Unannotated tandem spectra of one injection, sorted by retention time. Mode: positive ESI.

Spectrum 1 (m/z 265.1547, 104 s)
strong (>30%): 72.082
medium (5-30%): 55.055 120.081 166.086 265.155
weak (<5%): 70.066

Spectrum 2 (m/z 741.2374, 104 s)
strong (>30%): 741.236
medium (5-30%): 70.066 201.032 569.152
weak (<5%): 96.989 112.076 113.964 131.974 157.990 184.006 199.016 227.012 256.037 329.095 370.092 398.090 455.110 489.924 525.437 541.161

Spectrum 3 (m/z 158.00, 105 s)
strong (>30%): 97.008 125.003
medium (5-30%): 78.998 106.992 139.018
weak (<5%): 84.081 158.002

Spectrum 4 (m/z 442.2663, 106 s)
strong (>30%): 70.066 211.144 442.266
medium (5-30%): 72.081 84.082 86.097 183.149 232.130
weak (<5%): 84.045 110.072 116.071 129.102 136.076 157.097 185.165 215.139 310.213

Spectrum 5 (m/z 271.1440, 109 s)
strong (>30%): 194.096 222.091 240.102 271.144
medium (5-30%): 130.065 154.065 155.073 167.073 167.086 196.112 207.068 212.107
weak (<5%): 70.066 168.081 172.099 179.073 180.080 181.088 184.076 193.088 195.104 253.134

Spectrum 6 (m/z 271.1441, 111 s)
strong (>30%): 194.096 222.091 240.102 271.144
medium (5-30%): 70.066 130.065 154.065 155.073 167.073 167.086 196.113 207.068 212.107
weak (<5%): 65.959 86.097 165.070 168.080 172.099 179.073 180.081 184.076 253.133

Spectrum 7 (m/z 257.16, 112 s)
strong (>30%): 168.081 208.112 226.123
medium (5-30%): 154.065 156.081 167.073 193.089 198.128 240.102
weak (<5%): 129.070 130.065 155.073 192.081 194.097 196.112 222.091 239.154

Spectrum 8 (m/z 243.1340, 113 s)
strong (>30%): 84.045 86.097 132.102 197.128
medium (5-30%): 70.066 129.066 141.066 243.134
weak (<5%): 56.050 84.081 225.123

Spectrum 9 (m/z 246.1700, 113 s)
strong (>30%): 86.097 132.102
medium (5-30%): 69.071 87.100 115.076 246.169
weak (<5%): 73.066

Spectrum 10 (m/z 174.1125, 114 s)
strong (>30%): 86.097 132.102
medium (5-30%): 128.107

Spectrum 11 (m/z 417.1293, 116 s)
strong (>30%): 269.128 343.129 417.129
medium (5-30%): 179.086 207.081 217.065 235.075 252.102 254.118 297.123 315.135 371.124 389.134 399.119
weak (<5%): 181.065 183.081 189.070 209.096 223.075 237.091 280.097 298.107

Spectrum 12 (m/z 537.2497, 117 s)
strong (>30%): 269.128
medium (5-30%): 196.099 223.123 236.094 251.118
weak (<5%): 70.066 130.065 167.073 183.092 192.081 194.097 208.099 210.092 238.086

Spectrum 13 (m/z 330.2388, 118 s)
strong (>30%): 72.082 86.097 185.165 213.160
medium (5-30%): 69.071 70.066 217.155 330.238
weak (<5%): 55.055 84.082 110.072 118.087 231.170

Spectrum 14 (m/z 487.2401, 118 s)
strong (>30%): 70.066 86.097 245.113
medium (5-30%): 487.238
weak (<5%): 69.071 72.081 84.045 358.198

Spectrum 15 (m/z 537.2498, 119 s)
strong (>30%): 269.128
medium (5-30%): 196.099 223.122 236.094 251.118
weak (<5%): 130.065 183.092 194.097 210.091 228.123 238.086 537.254

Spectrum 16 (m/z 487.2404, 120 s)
strong (>30%): 70.066 86.097 245.113
medium (5-30%): 65.939 72.082 487.234
weak (<5%): 84.045 84.081 129.103

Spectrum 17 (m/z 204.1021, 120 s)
strong (>30%): 204.102
medium (5-30%): 161.084 189.078
weak (<5%): 69.071 84.081 86.097 90.055 120.081 129.102 158.118 160.076

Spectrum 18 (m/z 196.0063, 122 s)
strong (>30%): 196.006
medium (5-30%): 122.006 124.022 150.001 177.996
weak (<5%): 58.996 80.050 97.011 98.006 123.014 126.001 130.982 140.016 149.961 152.016 167.073 172.977 172.992 181.089

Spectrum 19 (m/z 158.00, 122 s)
strong (>30%): 97.008 125.003
medium (5-30%): 78.998 106.992
weak (<5%): 86.097 139.018 148.018 158.003

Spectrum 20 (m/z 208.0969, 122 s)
strong (>30%): 120.081
medium (5-30%): 162.091 166.086
weak (<5%): 103.055

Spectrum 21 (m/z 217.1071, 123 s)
strong (>30%): 83.050 111.044 155.070 173.081 217.107
medium (5-30%): 55.055 89.060 101.060 113.060 127.076 129.055 199.096
weak (<5%): 59.050 83.086 85.065 87.045 89.024 99.044 147.065

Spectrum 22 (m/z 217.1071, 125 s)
strong (>30%): 83.050 111.044 155.070 173.081 217.107
medium (5-30%): 55.055 89.060 101.060 113.060 127.075 129.055 199.096
weak (<5%): 59.050 85.065 87.045 89.024 99.044

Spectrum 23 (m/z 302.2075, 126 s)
strong (>30%): 86.097 143.118 171.113
medium (5-30%): 69.071 132.102 189.124 302.208
weak (<5%): 70.066 75.056

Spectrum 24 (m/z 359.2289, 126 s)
strong (>30%): 86.097 228.134 359.229
medium (5-30%): 69.071 70.066 72.082 87.056 116.071 141.102 155.118 183.113 200.139 211.108 229.118 246.145 342.202
weak (<5%): 98.024 110.024 132.102 159.092 166.086 212.092

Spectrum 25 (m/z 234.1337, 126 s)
strong (>30%): 173.081 217.107
medium (5-30%): 83.050 111.044 155.070
weak (<5%): 55.055 89.060 101.060 127.075 129.055 199.097

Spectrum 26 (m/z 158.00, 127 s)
strong (>30%): 97.008 125.003
medium (5-30%): 78.998 106.992 139.018
weak (<5%): 158.003

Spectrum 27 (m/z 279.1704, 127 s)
strong (>30%): 86.097 120.081
medium (5-30%): 103.055 166.086 279.170
weak (<5%): 132.102 149.023 233.165

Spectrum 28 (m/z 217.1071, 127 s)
strong (>30%): 83.050 111.044 155.070 173.081 217.107
medium (5-30%): 55.055 89.060 100.040 101.060 113.060 127.076 129.055 175.086 199.097
weak (<5%): 72.045 85.066 87.044 89.024 118.066 130.065 157.076 158.060

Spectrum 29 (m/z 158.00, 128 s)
strong (>30%): 97.008 125.003
medium (5-30%): 78.998 106.992 139.018
weak (<5%): 111.024 121.008 158.003

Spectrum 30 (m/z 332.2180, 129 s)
strong (>30%): 86.097 173.128 201.123
medium (5-30%): 60.045 69.071 132.102 151.075 219.134 286.118 332.218
weak (<5%): 70.066 87.056 95.061 128.107 206.081 314.207

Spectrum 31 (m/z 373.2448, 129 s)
strong (>30%): 86.097 242.150
medium (5-30%): 69.071 70.066 83.061 84.045 131.118 132.102 225.124 243.134 260.160 373.245
weak (<5%): 72.082 84.081 116.071 196.145 355.233

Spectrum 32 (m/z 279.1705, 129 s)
strong (>30%): 86.097 120.081
medium (5-30%): 149.023 166.086 279.170
weak (<5%): 69.071 70.066 103.055

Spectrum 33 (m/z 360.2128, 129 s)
strong (>30%): 86.097 201.123 229.118
medium (5-30%): 69.071 70.066 72.081 88.040 132.102 141.102 156.102 183.113 247.129 360.216
weak (<5%): 65.960 65.964 96.081 116.071 120.081 138.092

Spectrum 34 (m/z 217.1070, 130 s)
strong (>30%): 83.050 111.044 155.070 173.081 217.107
medium (5-30%): 55.055 89.060 101.060 113.060 127.075 129.055 199.096
weak (<5%): 59.050 66.080 70.066 85.066 87.045 89.024 99.045 100.040 173.013 175.087

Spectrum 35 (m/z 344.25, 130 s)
strong (>30%): 72.081 86.097 185.165 213.160
medium (5-30%): 69.071 70.066 199.181 227.175 245.186 344.253
weak (<5%): 55.055 81.034 84.082 132.102 136.062 231.170

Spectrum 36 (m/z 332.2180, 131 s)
strong (>30%): 86.097 173.128 201.123 219.134
medium (5-30%): 60.045 70.066 120.081 132.102 332.219
weak (<5%): 65.974 69.070 72.081 87.056 128.107 155.118 183.113 286.119 314.207

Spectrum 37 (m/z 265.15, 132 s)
strong (>30%): 72.082
medium (5-30%): 55.055 120.081 166.086
weak (<5%): 86.097

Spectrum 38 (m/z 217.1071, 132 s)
strong (>30%): 83.050 111.044 155.070 173.081 217.107
medium (5-30%): 55.055 70.066 89.060 101.060 113.060 127.075 129.055 199.096
weak (<5%): 59.050 83.086 85.065 87.045 89.024 99.045 173.014

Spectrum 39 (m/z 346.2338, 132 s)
strong (>30%): 74.061 86.097 187.144 215.139 233.150
medium (5-30%): 70.066 72.081 125.107 132.102 142.123 152.106 169.133 197.128 328.223 346.235
weak (<5%): 56.050 69.071 84.045 243.134

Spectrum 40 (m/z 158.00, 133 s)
strong (>30%): 97.008 125.003
medium (5-30%): 78.998 106.992 139.018
weak (<5%): 158.003

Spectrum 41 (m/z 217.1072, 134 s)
strong (>30%): 83.050 111.044 155.070 173.081 217.107
medium (5-30%): 55.055 70.066 89.060 101.060 113.060 127.076 129.055 199.097
weak (<5%): 85.065 129.070 130.032 173.013

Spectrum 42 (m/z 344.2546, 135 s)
strong (>30%): 72.081 86.097 185.165 213.160
medium (5-30%): 69.071 70.066 231.170 344.254
weak (<5%): 55.055 132.102 136.062 199.181 227.175 245.186

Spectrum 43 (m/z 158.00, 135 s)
strong (>30%): 97.008 125.003
medium (5-30%): 78.998 106.992 139.018
weak (<5%): 72.081 148.019 158.003

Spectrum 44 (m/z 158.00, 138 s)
strong (>30%): 97.008 125.003
medium (5-30%): 78.998 106.992
weak (<5%): 139.018 158.003

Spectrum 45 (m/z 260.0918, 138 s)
strong (>30%): 243.065 260.092
medium (5-30%): 86.097 196.097 197.059 213.055 214.107 225.055 231.065
weak (<5%): 69.071 100.040 101.024 121.029 128.034 129.091 141.070 168.102 169.065 185.059 187.075 215.070 242.102

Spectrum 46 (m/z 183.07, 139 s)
strong (>30%): 113.964 165.055
medium (5-30%): 56.943 72.938 90.948 131.974 141.959 159.969
weak (<5%): 81.071 97.969 109.065 123.081 155.975

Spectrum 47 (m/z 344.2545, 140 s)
strong (>30%): 72.081 86.097 185.165 213.160
medium (5-30%): 70.066 231.171 344.254
weak (<5%): 55.055 84.081 132.102

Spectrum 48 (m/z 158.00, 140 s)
strong (>30%): 97.008 125.003
medium (5-30%): 78.998 106.992
weak (<5%): 139.018 158.003

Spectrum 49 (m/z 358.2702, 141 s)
strong (>30%): 86.097 199.180 227.175
medium (5-30%): 69.071 70.066 358.268
weak (<5%): 245.186

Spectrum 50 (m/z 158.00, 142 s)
strong (>30%): 97.008 125.003
medium (5-30%): 78.998 106.992 139.018
weak (<5%): 158.003

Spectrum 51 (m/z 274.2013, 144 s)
strong (>30%): 86.097 132.102
medium (5-30%): 274.201
weak (<5%): 55.055

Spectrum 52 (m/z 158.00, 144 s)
strong (>30%): 97.008 125.003
medium (5-30%): 78.998 106.992 139.018
weak (<5%): 148.019 158.003

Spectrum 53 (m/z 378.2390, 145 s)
strong (>30%): 72.082 86.097 120.081 185.165 213.160
medium (5-30%): 70.066 166.086 233.165 261.159 378.240
weak (<5%): 55.055 265.154 279.170

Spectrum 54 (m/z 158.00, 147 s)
strong (>30%): 97.008 125.003
medium (5-30%): 78.998 106.992
weak (<5%): 139.018 158.003

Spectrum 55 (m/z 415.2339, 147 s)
strong (>30%): 70.066 302.150 415.235
medium (5-30%): 72.081 86.097 183.150 188.071 205.098 211.145
weak (<5%): 120.081 146.060 159.092

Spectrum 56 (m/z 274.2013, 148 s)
strong (>30%): 86.097 132.102
medium (5-30%): 79.055 105.070 123.080 131.085 149.096 167.107 274.202
weak (<5%): 55.055 70.066 81.071 91.055 93.071 95.086 97.102 107.086 120.081 121.101 125.096 206.081

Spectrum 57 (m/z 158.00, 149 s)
strong (>30%): 97.008 125.003
medium (5-30%): 78.998 106.992
weak (<5%): 72.081 139.018 148.018 158.003

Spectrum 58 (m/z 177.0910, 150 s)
strong (>30%): 91.055 131.086 159.080
medium (5-30%): 93.070 105.070 115.054 116.062 117.070 129.070 133.101 141.070 144.057 177.091
weak (<5%): 79.055 103.055 128.951 131.049 135.044 146.961 149.023 149.096 169.076

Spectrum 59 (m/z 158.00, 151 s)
strong (>30%): 97.008 106.992 125.003
medium (5-30%): 78.998
weak (<5%): 139.018 158.003

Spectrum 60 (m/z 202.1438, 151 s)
strong (>30%): 86.097 132.102
medium (5-30%): 71.050 156.138

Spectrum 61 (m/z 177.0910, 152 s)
strong (>30%): 91.055 131.086 159.080
medium (5-30%): 93.070 105.070 115.054 116.062 117.070 129.070 133.101 141.070 144.057 177.091
weak (<5%): 79.055 103.055 128.951 131.049 135.044 146.961 149.023 149.096 169.076

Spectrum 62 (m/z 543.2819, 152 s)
strong (>30%): 72.082 136.076 235.144 543.282
medium (5-30%): 55.055 70.066 86.097 91.055 119.050 182.081 263.139 281.149 362.209
weak (<5%): 84.082 171.150 199.145

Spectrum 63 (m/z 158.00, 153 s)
strong (>30%): 97.008 125.003
medium (5-30%): 78.998 106.992 139.018
weak (<5%): 158.003

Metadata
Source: Penicillium commune
Instrument: Q Exactive Plus
Preparation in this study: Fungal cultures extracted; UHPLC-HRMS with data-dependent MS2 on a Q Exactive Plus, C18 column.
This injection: method: UHPLC-HRMS ddMS2 C18 Q Exactive Plus
Project: environmental fungi dataset 01
